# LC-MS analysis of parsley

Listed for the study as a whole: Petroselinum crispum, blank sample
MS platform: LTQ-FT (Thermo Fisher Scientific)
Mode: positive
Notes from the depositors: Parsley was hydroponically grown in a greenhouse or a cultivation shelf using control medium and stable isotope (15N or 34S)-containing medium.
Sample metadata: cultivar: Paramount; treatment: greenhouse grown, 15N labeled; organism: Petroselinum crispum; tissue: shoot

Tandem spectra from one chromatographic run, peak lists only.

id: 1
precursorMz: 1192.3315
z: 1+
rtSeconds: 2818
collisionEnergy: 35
Peak m/z & abundance \\
559.137 & 363 \\
847.984 & 561 \\
1130.320 & 629 \\
1148.440 & 469 \\
1161.535 & 1000 \\

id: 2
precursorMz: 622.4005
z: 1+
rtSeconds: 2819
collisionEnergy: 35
Peak m/z & abundance \\
227.262 & 73 \\
304.038 & 91 \\
315.301 & 70 \\
329.295 & 60 \\
353.375 & 48 \\
424.410 & 51 \\
459.290 & 19 \\
468.328 & 36 \\
504.208 & 35 \\
561.007 & 51 \\
575.289 & 35 \\
576.169 & 42 \\
586.257 & 63 \\
592.164 & 125 \\
594.369 & 163 \\
604.243 & 1000 \\
605.345 & 469 \\
608.059 & 22 \\

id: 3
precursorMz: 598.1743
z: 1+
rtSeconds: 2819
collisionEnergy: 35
Peak m/z & abundance \\
286.889 & 26 \\
288.167 & 14 \\
301.076 & 598 \\
302.139 & 1000 \\
303.137 & 555 \\
304.170 & 666 \\
346.167 & 13 \\
433.284 & 11 \\
434.170 & 28 \\
435.517 & 31 \\
436.228 & 51 \\
463.309 & 47 \\
464.138 & 202 \\
465.270 & 305 \\
466.119 & 611 \\
580.363 & 22 \\

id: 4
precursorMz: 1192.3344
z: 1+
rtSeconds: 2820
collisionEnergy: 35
Peak m/z & abundance \\
919.739 & 1000 \\
1070.304 & 390 \\
1125.037 & 366 \\
1169.574 & 439 \\

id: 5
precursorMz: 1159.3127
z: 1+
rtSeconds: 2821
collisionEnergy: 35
Peak m/z & abundance \\
867.241 & 525 \\
1115.662 & 1000 \\

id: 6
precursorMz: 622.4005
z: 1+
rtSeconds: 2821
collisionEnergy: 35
Peak m/z & abundance \\
221.134 & 17 \\
265.101 & 34 \\
266.075 & 19 \\
278.965 & 15 \\
279.879 & 23 \\
309.280 & 21 \\
323.898 & 25 \\
353.172 & 35 \\
354.181 & 22 \\
397.981 & 14 \\
412.301 & 22 \\
430.306 & 19 \\
461.222 & 22 \\
473.740 & 14 \\
474.350 & 17 \\
518.229 & 33 \\
561.549 & 29 \\
562.421 & 22 \\
588.223 & 21 \\
605.511 & 322 \\
606.202 & 1000 \\
608.935 & 22 \\

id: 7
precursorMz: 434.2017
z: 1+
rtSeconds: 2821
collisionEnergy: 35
Peak m/z & abundance \\
190.992 & 241 \\
226.047 & 112 \\
271.074 & 257 \\
272.036 & 350 \\
286.025 & 62 \\
302.087 & 166 \\
311.091 & 56 \\
353.260 & 94 \\
359.356 & 163 \\
361.358 & 165 \\
379.237 & 100 \\
389.153 & 137 \\
392.179 & 61 \\
402.339 & 62 \\
405.302 & 80 \\
406.204 & 249 \\
407.304 & 171 \\
416.123 & 1000 \\
417.233 & 95 \\
418.358 & 118 \\
419.254 & 199 \\
425.982 & 68 \\

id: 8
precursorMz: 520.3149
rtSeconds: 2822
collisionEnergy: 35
Peak m/z & abundance \\
189.176 & 25 \\
191.094 & 167 \\
220.803 & 25 \\
233.163 & 29 \\
235.039 & 201 \\
272.186 & 48 \\
278.885 & 130 \\
311.231 & 26 \\
314.120 & 31 \\
338.296 & 27 \\
340.245 & 44 \\
354.707 & 24 \\
365.220 & 26 \\
366.896 & 187 \\
396.296 & 29 \\
399.133 & 23 \\
442.998 & 41 \\
476.409 & 28 \\
484.367 & 114 \\
485.022 & 1000 \\
502.288 & 201 \\
503.370 & 30 \\

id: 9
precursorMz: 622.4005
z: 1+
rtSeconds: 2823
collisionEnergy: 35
Peak m/z & abundance \\
221.044 & 24 \\
264.970 & 24 \\
266.074 & 12 \\
278.722 & 11 \\
309.067 & 30 \\
310.176 & 31 \\
322.888 & 13 \\
353.015 & 15 \\
354.008 & 17 \\
366.856 & 12 \\
367.885 & 14 \\
397.770 & 19 \\
456.047 & 10 \\
518.175 & 30 \\
562.289 & 18 \\
587.994 & 11 \\
605.283 & 153 \\
606.166 & 1000 \\

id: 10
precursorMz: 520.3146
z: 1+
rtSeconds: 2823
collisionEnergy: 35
Peak m/z & abundance \\
147.021 & 27 \\
179.090 & 18 \\
189.076 & 10 \\
190.988 & 88 \\
235.017 & 124 \\
279.111 & 76 \\
323.062 & 73 \\
354.919 & 11 \\
365.111 & 15 \\
367.089 & 60 \\
442.888 & 34 \\
484.963 & 1000 \\

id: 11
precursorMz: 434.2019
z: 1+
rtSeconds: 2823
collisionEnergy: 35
Peak m/z & abundance \\
136.928 & 192 \\
187.138 & 114 \\
235.982 & 353 \\
271.211 & 850 \\
272.123 & 663 \\
284.170 & 380 \\
344.193 & 292 \\
347.223 & 271 \\
356.306 & 161 \\
360.203 & 663 \\
367.961 & 312 \\
377.063 & 132 \\
382.994 & 202 \\
386.288 & 266 \\
398.265 & 250 \\
399.053 & 130 \\
403.256 & 532 \\
406.448 & 326 \\
407.294 & 273 \\
416.338 & 1000 \\
417.141 & 878 \\
419.393 & 373 \\

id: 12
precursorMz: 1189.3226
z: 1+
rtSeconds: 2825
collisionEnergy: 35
Peak m/z & abundance \\
592.282 & 655 \\
701.060 & 217 \\
841.154 & 409 \\
864.689 & 383 \\
866.796 & 237 \\
1010.237 & 275 \\
1013.560 & 910 \\
1027.302 & 162 \\
1041.259 & 1000 \\
1051.437 & 870 \\
1059.521 & 369 \\
